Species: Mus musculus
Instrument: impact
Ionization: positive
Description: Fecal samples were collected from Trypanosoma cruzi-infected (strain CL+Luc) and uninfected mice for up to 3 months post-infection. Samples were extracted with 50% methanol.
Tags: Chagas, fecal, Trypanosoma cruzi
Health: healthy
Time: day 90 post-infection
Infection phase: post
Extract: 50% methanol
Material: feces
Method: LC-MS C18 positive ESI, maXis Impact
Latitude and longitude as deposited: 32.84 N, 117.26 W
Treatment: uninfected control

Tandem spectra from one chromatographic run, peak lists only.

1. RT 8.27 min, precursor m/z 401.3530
109.069, 100.0
97.070, 62.6
383.333, 21.7
123.085, 17.9
299.240, 12.7
149.136, 8.9
147.121, 8.8
177.131, 8.7
135.121, 8.3
365.321, 8.1
159.121, 7.9
107.090, 7.8
109.105, 7.6
81.075, 7.6
110.072, 7.6
121.106, 7.4
95.091, 6.9
133.105, 6.8
119.089, 6.8
271.210, 6.5
163.116, 6.2
161.136, 6.2
98.073, 6.1
384.336, 5.9
123.121, 5.5
175.152, 5.2
173.136, 4.9
105.075, 4.8
145.105, 4.8
281.228, 4.6
201.167, 4.4
205.198, 4.2
253.201, 4.2
213.168, 4.1
185.137, 4.0
93.075, 3.8

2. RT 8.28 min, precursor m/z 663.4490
117.095, 100.0
491.288, 69.7
175.138, 60.8
103.044, 58.3
433.238, 56.8
313.200, 48.3
607.365, 42.7
233.178, 40.3
634.434, 37.2
331.208, 36.9
549.325, 36.9
447.290, 35.0
661.462, 32.9
375.203, 32.6
389.256, 31.5
157.107, 29.7
115.079, 29.5
634.929, 29.0
371.243, 27.3
157.124, 26.1
505.333, 25.2
563.383, 24.0
99.086, 23.3
608.375, 21.3
434.243, 20.5
186.127, 20.4
87.049, 18.8
317.157, 18.2
59.056, 17.6
621.420, 17.1
108.092, 15.8
492.285, 14.7
133.091, 14.5
161.085, 14.1

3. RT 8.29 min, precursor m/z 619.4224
583.392, 100.0
131.075, 54.4
583.901, 50.3
584.402, 32.8
337.239, 31.3
175.136, 27.3
117.096, 25.9
539.997, 12.5
389.249, 11.7
616.720, 11.5
616.388, 11.1
455.992, 10.6
584.899, 10.3
108.092, 10.1
403.238, 10.0
617.354, 9.9
338.237, 9.6
563.381, 9.3
505.330, 9.2
147.119, 8.9
447.306, 8.6
617.430, 8.6
423.330, 8.3
371.241, 7.7
519.317, 7.6
331.221, 7.2

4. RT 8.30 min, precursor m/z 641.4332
175.136, 100.0
117.094, 89.3
612.416, 75.2
505.304, 73.1
447.256, 54.6
233.178, 49.0
389.252, 48.5
157.128, 47.4
99.085, 42.4
563.347, 38.8
612.915, 36.4
117.060, 35.7
157.106, 33.0
87.050, 32.7
621.387, 32.7
447.287, 31.3
331.180, 30.6
313.202, 27.2
186.123, 26.0
371.207, 24.4
613.417, 22.3
131.074, 22.1
291.221, 19.5
176.141, 19.3
108.090, 18.3
255.164, 17.9
581.391, 17.9
115.080, 17.1
81.037, 16.7
448.260, 16.7
389.211, 16.3
244.171, 15.8
581.720, 15.8
487.305, 15.6
622.389, 15.5

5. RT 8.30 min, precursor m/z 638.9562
117.095, 100.0
175.137, 56.0
612.417, 47.0
621.384, 33.4
233.179, 32.3
157.126, 31.7
447.261, 31.1
563.338, 31.1
389.252, 30.5
99.085, 29.8
612.915, 29.6
581.724, 27.8
117.060, 26.4
331.214, 25.4
389.215, 24.0
505.300, 24.0
635.413, 23.3
637.391, 20.8
313.200, 18.9
186.128, 18.7
177.118, 16.3
115.081, 16.0
108.090, 14.6
581.373, 13.5
613.421, 13.0
636.401, 12.9
87.049, 12.4
291.222, 12.3
131.074, 12.0
487.317, 12.0
255.162, 11.9
506.301, 11.2
563.383, 11.2

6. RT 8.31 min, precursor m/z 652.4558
117.095, 100.0
175.137, 97.8
650.421, 67.0
649.404, 61.4
607.376, 59.2
375.198, 57.0
103.043, 56.2
115.079, 51.8
233.176, 44.9
131.076, 42.7
619.414, 42.2
433.247, 41.9
650.079, 41.3
313.200, 37.2
491.278, 36.1
648.912, 35.3
157.127, 34.4
331.216, 34.2
419.265, 33.9
549.324, 31.4
99.084, 27.8
649.911, 27.6
81.036, 25.9
564.369, 24.5
583.397, 24.2
161.084, 24.0
596.058, 23.7
447.290, 23.1
477.311, 22.6
221.145, 22.0

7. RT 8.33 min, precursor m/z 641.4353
117.096, 100.0
612.417, 69.7
612.920, 61.6
389.219, 57.8
117.058, 52.1
175.136, 48.3
447.262, 45.4
505.300, 44.3
563.341, 41.4
389.247, 40.4
233.177, 37.0
447.292, 36.3
99.085, 35.3
621.380, 35.0
371.241, 23.8
613.410, 23.1
255.162, 21.3
429.287, 20.6
157.108, 19.1
313.205, 19.0
331.179, 17.6
331.210, 17.4
175.100, 17.1
115.079, 17.0
87.049, 16.4
157.126, 16.0
186.129, 15.6
564.341, 13.8
159.141, 13.3
233.143, 13.0
603.415, 12.9
313.171, 12.6
177.121, 12.5
506.305, 12.0
390.248, 11.7

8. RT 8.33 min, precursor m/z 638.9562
117.095, 100.0
175.137, 64.7
612.415, 57.6
157.108, 54.2
233.176, 44.8
505.298, 39.8
447.289, 39.4
612.923, 34.0
447.262, 33.4
621.385, 33.2
117.059, 31.2
389.251, 29.9
563.350, 28.4
389.219, 27.4
371.244, 25.2
108.090, 23.8
331.214, 21.9
87.050, 21.2
331.173, 19.8
186.128, 19.2
313.203, 19.0
564.348, 18.9
429.278, 17.0
613.421, 16.0
115.079, 15.9
635.407, 14.4
635.730, 14.1
390.218, 13.7
636.395, 12.8
506.307, 12.0
255.164, 11.5
635.935, 11.3
291.217, 11.2
448.262, 11.1
159.142, 10.7
637.447, 10.4

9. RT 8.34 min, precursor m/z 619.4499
131.073, 100.0
583.895, 97.9
540.007, 92.6
583.398, 67.8
99.085, 61.9
87.049, 57.2
616.467, 56.6
157.126, 55.6
115.079, 53.5
108.089, 50.8
117.094, 50.8
617.433, 50.3
175.139, 49.2
477.995, 48.2
616.425, 47.6
485.365, 47.1
617.344, 42.9
177.117, 41.3
475.988, 40.2

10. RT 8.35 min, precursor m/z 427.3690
165.096, 100.0
149.101, 20.5
205.126, 18.6
191.109, 14.5
166.098, 13.1
177.094, 13.0
109.106, 6.7
163.116, 5.8
203.112, 5.7
159.122, 5.5
189.132, 5.2
135.086, 5.1
123.121, 5.1
137.100, 4.9
231.140, 4.3
175.114, 4.1
107.091, 4.1
171.119, 3.3
203.146, 3.2
69.075, 3.1
161.098, 3.1
179.110, 3.1
219.138, 3.0
95.090, 2.9
177.131, 2.7
189.097, 2.7
187.117, 2.6
178.103, 2.5
199.115, 2.5
81.074, 2.4
247.175, 2.3
151.083, 2.2

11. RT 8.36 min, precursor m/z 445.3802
165.095, 100.0
205.127, 20.1
177.096, 14.6
427.356, 12.4
203.111, 11.7
166.099, 11.6
149.100, 9.3
191.111, 9.1
163.116, 7.0
179.110, 6.7
151.081, 6.3
219.144, 5.8
231.140, 5.6
163.079, 5.5
109.070, 5.4
175.114, 5.1
217.125, 5.1
81.076, 5.0
149.134, 5.0
206.127, 4.7
443.342, 4.7
145.104, 4.6
161.136, 4.4
109.106, 4.1
173.137, 4.1
401.342, 4.0
192.117, 3.9

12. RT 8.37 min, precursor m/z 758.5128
117.095, 100.0
175.137, 78.6
681.408, 43.3
739.444, 41.1
233.179, 37.1
157.109, 37.0
447.292, 35.7
103.043, 34.1
333.152, 32.8
389.255, 32.7
157.124, 30.4
186.130, 29.5
391.195, 27.0
115.080, 26.7
623.355, 25.6
331.212, 24.5
99.085, 22.8
313.198, 22.8
565.318, 22.6
87.048, 22.3
133.088, 20.0
158.081, 20.0
255.158, 18.4
449.242, 18.0
131.075, 17.9
507.278, 17.3
740.449, 17.2
505.337, 14.7
371.242, 14.7
187.101, 14.6
207.128, 14.6
448.297, 13.8
215.148, 13.5
108.090, 13.4
177.120, 12.7
118.097, 11.7

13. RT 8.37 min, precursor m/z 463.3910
165.095, 100.0
427.357, 22.2
205.125, 18.0
166.098, 12.0
149.099, 10.7
177.094, 10.6
203.110, 10.1
163.116, 9.6
191.111, 9.5
231.141, 9.1
219.141, 8.0
428.365, 7.2
203.146, 5.1
206.129, 4.8
345.283, 4.6
175.116, 4.4
83.091, 4.2
217.126, 4.1
137.098, 3.5
189.130, 3.2
97.107, 3.2
201.131, 3.0
189.096, 2.9
177.132, 2.7
371.301, 2.7
179.110, 2.7
359.298, 2.7
139.080, 2.6
109.106, 2.6
178.097, 2.6
233.156, 2.6
275.205, 2.5
289.217, 2.5
247.173, 2.4
399.329, 2.3
149.137, 2.1

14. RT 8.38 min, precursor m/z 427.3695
165.095, 100.0
205.124, 18.3
166.098, 12.7
177.096, 11.9
149.100, 9.6
69.077, 8.4
191.107, 8.1
175.117, 7.6
163.116, 7.0
203.107, 6.0
189.094, 6.0
206.130, 5.2
189.133, 4.9
187.117, 4.8
121.106, 4.6
83.089, 4.2
159.118, 4.2
137.100, 4.1
173.101, 3.8
123.120, 3.7
163.081, 3.7
219.140, 3.6
107.091, 3.4
190.100, 3.4
179.109, 2.9
203.152, 2.9
176.092, 2.8
178.099, 2.8
177.131, 2.7
109.104, 2.6
218.130, 2.6
412.335, 2.5
151.078, 2.5
233.162, 2.3

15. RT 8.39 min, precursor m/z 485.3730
483.381, 100.0

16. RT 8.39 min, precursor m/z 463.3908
165.095, 100.0
427.357, 22.6
205.127, 21.4
166.098, 14.8
149.100, 13.1
231.140, 10.9
177.096, 10.8
219.140, 10.3
191.110, 9.5
203.111, 7.5
163.117, 6.4
428.367, 4.9
175.117, 4.9
189.092, 4.7
83.091, 4.7
189.129, 4.6
149.135, 4.1
179.109, 4.1
159.123, 3.5
399.327, 3.5
151.079, 3.4
245.156, 3.2
97.104, 3.1
204.117, 2.9
201.131, 2.8
247.170, 2.7
135.122, 2.7
137.102, 2.6
178.097, 2.6
185.136, 2.6
275.205, 2.6
289.219, 2.6
69.075, 2.5
139.078, 2.5
203.149, 2.4
173.102, 2.4

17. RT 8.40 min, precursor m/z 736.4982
117.095, 100.0
175.138, 90.6
186.127, 58.5
233.178, 56.8
447.295, 54.6
637.373, 50.0
157.108, 43.2
389.252, 41.1
405.211, 38.1
579.336, 36.5
313.200, 36.1
157.126, 33.6
695.419, 32.6
521.294, 31.2
115.081, 30.5
331.211, 29.0
165.087, 28.1
103.043, 27.7
463.257, 25.5
99.085, 22.9
347.173, 21.5
87.048, 20.1
505.333, 17.7
563.376, 17.6
707.479, 16.4
390.260, 16.3
679.462, 14.5
696.424, 14.0
429.286, 13.8
191.095, 13.4
215.147, 13.4
448.299, 12.4
621.413, 12.3
522.294, 12.0
371.241, 11.1
464.251, 10.9

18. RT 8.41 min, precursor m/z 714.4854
117.096, 100.0
175.137, 87.8
709.433, 61.3
233.179, 54.3
651.391, 53.1
389.251, 52.0
419.227, 51.4
477.266, 49.0
593.355, 47.8
157.107, 46.4
535.307, 43.8
103.044, 41.1
186.128, 38.3
313.198, 36.5
361.184, 35.2
331.211, 34.8
99.085, 33.6
685.467, 33.3
108.090, 31.3
505.337, 30.6
447.295, 29.4
87.049, 29.1
205.109, 26.7
255.160, 26.5
536.317, 24.7
710.432, 20.5
371.241, 19.8
115.080, 17.3
563.381, 17.1
147.068, 16.6
390.260, 16.5
172.094, 16.4
594.352, 14.9
478.272, 14.9
177.122, 14.6
621.420, 14.1

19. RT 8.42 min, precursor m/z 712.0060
175.137, 100.0
117.095, 89.2
709.431, 42.5
389.249, 39.9
233.180, 36.5
447.291, 35.0
157.107, 33.2
186.129, 32.5
535.309, 32.1
651.392, 27.7
477.269, 27.0
99.084, 25.3
103.044, 24.9
115.079, 24.4
419.227, 22.7
87.048, 22.5
205.110, 22.3
593.352, 22.2
108.090, 21.7
157.126, 20.4
710.441, 20.1
361.187, 17.7
291.218, 16.7
313.202, 16.6
505.335, 16.4
118.099, 14.5
685.965, 14.5
172.094, 14.3
331.206, 14.0
215.149, 13.6
255.160, 13.4
371.241, 13.1
147.069, 12.5
176.144, 11.4
708.484, 11.4
563.374, 11.3

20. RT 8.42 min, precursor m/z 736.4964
117.095, 100.0
175.137, 87.9
389.254, 56.1
186.127, 52.7
695.419, 37.4
233.179, 35.1
157.125, 33.6
579.336, 33.2
447.297, 31.9
637.377, 31.9
103.044, 31.0
157.107, 30.4
405.211, 29.3
463.256, 27.4
347.168, 24.0
99.085, 23.2
521.295, 23.1
505.333, 23.1
108.092, 20.2
331.211, 18.5
87.047, 18.2
313.200, 18.2
638.383, 18.2
165.090, 16.1
133.093, 15.7
329.163, 15.5
390.254, 15.4
621.414, 15.1
448.304, 15.0
371.244, 14.8
131.074, 14.8
244.171, 14.2
563.378, 13.1
696.415, 13.1

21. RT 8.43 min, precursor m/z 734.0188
117.095, 100.0
175.137, 92.3
730.489, 72.6
730.997, 41.0
233.178, 37.9
695.418, 29.4
157.128, 27.5
186.128, 26.5
447.293, 26.3
389.252, 26.2
637.377, 25.0
157.107, 24.8
115.079, 24.1
463.253, 23.7
579.334, 23.6
87.047, 20.8
405.217, 20.8
521.289, 18.8
103.044, 17.6
99.084, 17.3
505.332, 16.4
331.212, 15.9
249.136, 15.7
131.075, 14.8
191.092, 14.4
563.382, 14.3
133.090, 14.0
108.090, 13.4
347.165, 12.2
580.336, 12.1
234.180, 11.6
621.408, 11.5
306.280, 11.4
696.435, 11.3
291.221, 10.9
244.165, 9.9

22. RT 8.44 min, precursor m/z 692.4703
175.136, 100.0
117.096, 79.0
607.369, 49.3
447.295, 47.0
103.043, 44.7
491.282, 41.3
233.177, 39.7
665.409, 38.3
375.200, 37.6
157.125, 35.2
186.128, 34.1
433.244, 33.0
389.253, 31.2
549.325, 30.0
331.210, 28.6
313.203, 28.3
99.084, 27.6
157.109, 24.5
505.336, 22.9
550.327, 22.2
215.149, 21.4
176.140, 20.9
663.450, 20.5
87.050, 19.5
118.099, 19.5
81.038, 18.6
371.243, 18.0
317.160, 17.9
608.376, 17.5
291.217, 15.9
390.260, 14.6
179.102, 14.5
666.418, 14.3
663.952, 13.6
492.286, 13.0
115.079, 11.9

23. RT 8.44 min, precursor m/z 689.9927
117.095, 100.0
175.136, 80.7
233.178, 50.1
433.244, 43.3
665.411, 38.6
157.125, 36.2
103.044, 35.4
389.249, 33.3
157.109, 32.8
491.287, 32.5
447.291, 30.8
607.360, 29.8
161.085, 29.2
549.327, 29.1
99.085, 27.4
663.448, 27.2
186.128, 27.1
115.081, 24.7
108.090, 23.6
87.048, 23.4
375.198, 22.7
331.211, 20.3
291.217, 14.9
215.149, 14.5
563.380, 14.1
663.952, 14.0
313.198, 13.8
81.038, 13.7
505.334, 13.1
255.159, 12.7
687.464, 12.2
101.097, 12.1
448.295, 11.2
371.231, 11.0

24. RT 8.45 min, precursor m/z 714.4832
117.095, 100.0
709.433, 57.5
175.135, 56.3
535.309, 52.1
233.178, 51.1
157.108, 46.8
651.394, 46.4
361.185, 43.8
593.355, 43.4
419.228, 42.1
447.291, 41.4
389.251, 37.5
103.043, 35.6
477.273, 33.5
186.128, 32.9
313.202, 29.0
255.159, 21.2
710.432, 18.7
99.086, 18.4
563.373, 17.6
115.079, 17.3
147.070, 17.3
331.209, 16.2
505.339, 16.1
291.224, 16.0
652.394, 15.7
177.118, 13.7
81.035, 13.6
131.074, 13.2
621.416, 11.8
133.090, 11.5
685.469, 11.2
478.272, 11.2
536.314, 11.1
205.111, 10.8
215.152, 10.4

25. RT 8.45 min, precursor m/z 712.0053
175.137, 100.0
117.096, 95.6
708.472, 71.7
709.443, 63.4
708.790, 60.8
233.177, 55.4
103.043, 52.8
157.126, 50.8
709.127, 50.6
205.111, 38.0
651.393, 36.5
477.269, 35.5
593.351, 32.9
708.983, 32.7
389.250, 32.1
361.186, 30.9
419.224, 27.3
447.289, 26.2
99.086, 25.3
157.107, 23.9
215.147, 23.9
313.205, 23.9
505.335, 23.3
115.081, 22.9
133.092, 22.4
291.216, 19.1
535.311, 19.0
707.978, 18.9
710.445, 16.5
186.128, 15.1
147.066, 14.9
685.458, 14.8
331.211, 14.3
371.239, 14.1
118.099, 14.0
119.076, 13.6

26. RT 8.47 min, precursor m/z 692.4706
117.095, 100.0
175.137, 46.3
433.243, 45.9
186.128, 44.7
313.201, 39.2
233.178, 36.0
665.407, 33.2
375.200, 32.5
549.327, 28.6
491.281, 27.5
103.044, 27.1
99.085, 26.0
157.107, 26.0
389.252, 25.4
607.363, 25.3
157.126, 24.8
447.293, 23.4
133.090, 23.0
161.085, 22.7
371.242, 22.0
115.080, 20.9
331.213, 20.0
317.159, 17.5
663.452, 17.5
505.338, 16.1
663.949, 15.7
563.381, 15.5
487.327, 14.0
608.374, 13.5
291.221, 12.0
666.419, 11.6
390.263, 11.4
434.246, 11.1
179.103, 10.1

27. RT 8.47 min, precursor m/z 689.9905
175.137, 100.0
117.096, 93.4
103.044, 52.3
233.178, 43.0
375.201, 43.0
549.323, 37.5
157.125, 36.2
99.085, 32.1
433.243, 32.1
491.285, 31.3
186.128, 30.5
133.090, 30.1
115.080, 28.6
686.466, 27.2
665.410, 25.5
389.254, 24.6
607.381, 24.2
331.212, 22.3
161.084, 21.1
447.291, 20.8
505.341, 19.2
663.452, 19.2
550.328, 19.0
686.966, 17.6
108.089, 17.3
291.219, 16.1
608.366, 16.0
313.201, 15.4
621.419, 15.3
59.056, 13.5
434.246, 13.5
176.139, 13.4
545.370, 13.2
371.245, 13.1
234.181, 12.2
101.098, 12.1

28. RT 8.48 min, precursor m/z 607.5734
369.353, 100.0
370.357, 32.8
149.136, 13.7
189.167, 12.6
257.229, 12.5
285.259, 11.4
203.183, 10.6
205.199, 10.6
135.121, 9.9
109.105, 9.6
243.214, 9.2
163.152, 8.9
121.106, 8.8
123.121, 8.3
137.137, 8.1
217.199, 8.1
179.183, 7.5
215.184, 7.3
259.244, 6.9
177.167, 6.8
191.183, 6.7
175.151, 6.5
95.090, 6.1
161.137, 5.6
273.260, 5.4
229.197, 5.1
233.230, 5.0
371.362, 5.0
219.215, 5.0
147.121, 4.9
287.274, 4.8
151.152, 4.5
313.292, 4.2
245.229, 3.7
165.168, 3.6
367.341, 3.4

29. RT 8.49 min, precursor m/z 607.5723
369.355, 100.0
370.357, 28.6
149.137, 14.3
257.230, 13.3
205.198, 12.6
285.261, 12.4
189.167, 12.2
203.184, 9.8
135.121, 9.5
109.106, 9.4
163.153, 9.2
217.199, 9.0
123.122, 9.0
243.214, 8.3
175.153, 7.9
177.167, 7.5
137.136, 7.3
259.245, 7.0
121.105, 7.0
179.184, 6.9
95.091, 6.8
161.137, 6.6
215.184, 6.5
151.153, 6.4
371.363, 6.1
111.121, 5.7
191.184, 5.5
273.261, 5.4
147.121, 5.0
229.198, 5.0
287.276, 4.7
219.214, 4.6
201.167, 4.0
245.232, 3.9
233.231, 3.8
165.167, 3.8

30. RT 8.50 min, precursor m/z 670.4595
117.096, 100.0
175.136, 85.2
621.385, 52.3
233.178, 52.0
505.302, 44.4
389.246, 43.9
447.291, 43.9
447.258, 42.1
563.349, 42.1
389.220, 39.4
313.198, 32.2
157.124, 30.0
641.432, 29.1
87.049, 27.9
157.110, 27.6
175.102, 24.7
506.310, 24.7
117.060, 24.4
115.079, 23.2
641.932, 22.7
186.126, 22.4
331.212, 19.9
81.038, 18.2
487.322, 17.2
291.225, 16.8
642.437, 16.8
371.241, 16.7
233.143, 16.6
99.085, 16.2
89.064, 14.1
448.303, 13.7
545.366, 13.7
371.216, 12.5

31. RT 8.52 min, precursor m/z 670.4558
117.096, 100.0
175.136, 73.4
505.297, 57.4
389.251, 54.6
621.389, 48.8
641.435, 46.4
389.217, 46.1
447.262, 45.7
117.059, 44.8
331.212, 42.0
447.294, 40.5
186.128, 36.3
233.176, 34.0
563.351, 34.0
641.939, 33.4
99.086, 31.2
313.201, 30.2
157.126, 26.2
429.283, 20.9
642.444, 20.2
175.102, 18.5
133.090, 17.9
506.302, 16.7
255.160, 14.4
177.120, 13.6
448.266, 13.6
622.387, 13.5
331.177, 13.4
81.037, 12.0
115.078, 11.3
313.169, 11.3
487.292, 11.0
291.221, 10.7
667.402, 10.6

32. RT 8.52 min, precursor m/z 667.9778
117.096, 100.0
665.104, 95.0
175.137, 88.6
665.435, 71.7
664.766, 61.5
641.436, 55.2
447.294, 54.1
157.128, 46.9
389.217, 43.3
505.300, 41.7
117.059, 40.4
447.260, 38.4
563.345, 34.4
186.126, 34.3
641.937, 34.1
389.253, 33.3
621.393, 32.7
233.179, 32.3
371.246, 32.3
99.086, 28.4
665.769, 26.8
331.207, 26.7
157.106, 25.9
313.205, 19.4
87.047, 18.5
115.082, 18.2
664.451, 17.3
273.171, 17.2
108.090, 16.5
291.220, 16.4
255.159, 15.0
313.168, 15.0
429.286, 14.6
233.140, 13.8
331.171, 13.7
448.261, 12.9

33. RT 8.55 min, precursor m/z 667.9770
175.137, 100.0
117.095, 98.4
665.101, 91.2
664.763, 89.0
665.433, 76.5
447.260, 65.6
389.218, 55.6
505.307, 52.1
117.060, 47.3
664.954, 44.2
641.436, 42.3
641.941, 41.5
665.769, 40.7
233.176, 40.0
621.384, 38.1
447.292, 37.4
389.251, 35.3
186.125, 35.1
157.125, 34.0
563.342, 33.5
99.085, 30.3
664.454, 28.4
157.107, 26.8
115.080, 25.2
564.339, 23.2
331.177, 23.0
108.093, 21.9
331.209, 21.4
448.264, 20.6
233.140, 20.3
642.437, 18.8
666.100, 18.8
429.283, 17.9
313.198, 16.6
506.317, 15.5
87.049, 13.5

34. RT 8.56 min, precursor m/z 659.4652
117.096, 100.0
175.137, 87.0
505.303, 72.8
447.258, 68.1
117.058, 63.0
233.177, 61.2
389.251, 59.3
621.384, 54.1
563.346, 49.8
157.126, 47.1
99.085, 45.3
89.065, 39.4
656.432, 31.9
115.079, 30.9
657.437, 30.9
87.050, 28.9
133.089, 28.9
549.366, 28.7
551.334, 27.2
186.111, 27.0
506.304, 26.0
81.036, 25.8
447.304, 25.4
313.200, 25.2
390.218, 24.2
331.182, 24.0
108.092, 21.3
371.242, 21.1
656.077, 21.1
607.399, 20.7
433.272, 20.5
215.153, 18.9
331.214, 17.9
491.328, 17.9
118.101, 17.7
175.098, 17.1

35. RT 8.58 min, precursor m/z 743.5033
117.096, 100.0
175.137, 94.4
535.311, 48.9
186.128, 48.0
709.436, 47.6
233.178, 46.6
447.297, 44.9
103.043, 42.5
389.253, 41.6
157.107, 41.2
157.125, 39.2
651.396, 36.8
477.267, 33.2
99.086, 32.9
87.049, 30.2
419.228, 29.5
593.350, 28.4
563.377, 27.4
172.095, 27.1
313.205, 25.7
505.332, 23.8
331.210, 23.5
710.442, 21.9
361.181, 21.2
81.036, 20.3
108.090, 19.8
205.109, 19.3
215.153, 18.5
115.079, 18.3
255.159, 17.4
390.257, 15.6
679.466, 15.1
147.069, 15.0
137.111, 13.6
506.338, 13.6
621.424, 13.6

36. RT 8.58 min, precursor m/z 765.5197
117.095, 100.0
175.137, 71.6
753.461, 63.7
389.252, 52.8
157.126, 46.5
505.335, 46.2
637.381, 45.8
233.176, 40.2
186.128, 40.1
99.087, 39.9
463.249, 39.8
405.211, 39.7
695.424, 39.6
447.295, 39.4
103.043, 32.3
521.292, 29.8
87.050, 29.6
115.080, 26.8
579.330, 25.3
157.110, 23.6
347.173, 22.1
331.213, 22.0
563.375, 21.8
313.202, 20.4
81.037, 20.3
191.094, 19.7
371.241, 18.6
215.151, 18.0
754.466, 16.8
638.379, 16.0
448.299, 15.0
194.108, 14.5
244.169, 14.4
108.090, 13.6
133.090, 13.4
763.522, 13.0

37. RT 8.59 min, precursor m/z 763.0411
117.096, 100.0
175.136, 76.0
99.085, 51.0
233.178, 41.9
463.255, 32.5
753.458, 32.3
695.422, 31.8
347.169, 29.0
103.043, 28.0
759.519, 27.4
157.126, 26.2
389.254, 25.9
637.374, 25.0
579.340, 22.9
447.296, 22.8
521.294, 22.0
291.219, 21.7
157.107, 20.5
115.081, 18.7
405.215, 18.6
87.049, 18.4
638.383, 18.0
754.468, 17.5
186.127, 16.6
696.421, 16.3
215.150, 16.1
371.243, 15.9
313.202, 15.8
108.092, 15.1
165.085, 14.8
191.093, 14.1
505.335, 13.7
563.370, 12.8
760.521, 12.1
390.257, 12.0
234.179, 11.6

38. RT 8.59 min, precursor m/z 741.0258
117.095, 100.0
175.137, 91.2
233.178, 48.0
447.294, 45.3
157.126, 43.8
103.043, 29.5
709.441, 29.5
593.354, 29.4
535.317, 29.2
651.391, 29.2
186.128, 28.9
115.080, 28.7
99.086, 28.4
389.252, 28.3
157.108, 25.2
87.048, 21.9
361.184, 20.8
419.229, 20.4
505.332, 20.4
205.111, 19.5
108.090, 18.9
477.264, 18.8
147.070, 16.6
621.419, 16.5
737.502, 15.5
331.212, 15.1
313.202, 13.9
244.169, 13.4
371.238, 13.2
448.296, 12.9
172.094, 12.7
563.373, 12.7
81.037, 12.0
215.149, 11.9
652.392, 11.6
332.215, 10.9

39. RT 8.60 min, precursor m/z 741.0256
117.096, 100.0
175.137, 89.0
233.178, 54.6
99.086, 50.0
389.251, 38.0
186.127, 35.1
361.187, 35.1
447.295, 34.9
535.310, 31.7
593.351, 31.2
157.125, 30.4
651.394, 29.6
147.068, 29.0
709.436, 28.9
157.108, 27.4
103.044, 26.8
87.049, 25.8
115.080, 25.5
419.225, 23.9
477.268, 23.1
313.201, 19.9
81.037, 19.5
505.337, 19.2
215.151, 17.8
563.380, 17.8
331.212, 17.7
737.496, 16.8
108.091, 15.6
621.422, 15.6
371.241, 15.5
679.453, 15.1
710.438, 14.9
291.219, 14.3
448.295, 13.8
205.111, 13.6
172.094, 13.3

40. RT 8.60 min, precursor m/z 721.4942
117.095, 100.0
175.136, 72.3
549.324, 48.8
433.243, 47.3
447.295, 47.1
186.129, 46.6
607.371, 43.6
233.178, 42.0
491.283, 39.6
157.109, 37.3
375.202, 34.8
157.124, 34.5
99.085, 33.3
665.408, 32.6
505.335, 29.3
389.256, 29.1
103.042, 26.7
313.199, 25.2
448.306, 19.7
718.462, 18.9
371.243, 18.7
87.050, 18.7
161.083, 17.7
666.405, 17.7
108.091, 17.3
215.147, 16.8
429.288, 16.8
563.380, 16.8
331.211, 16.4
492.284, 15.4
550.336, 14.4
115.079, 14.4
719.508, 13.9
621.414, 13.3
184.078, 12.9
133.091, 12.4
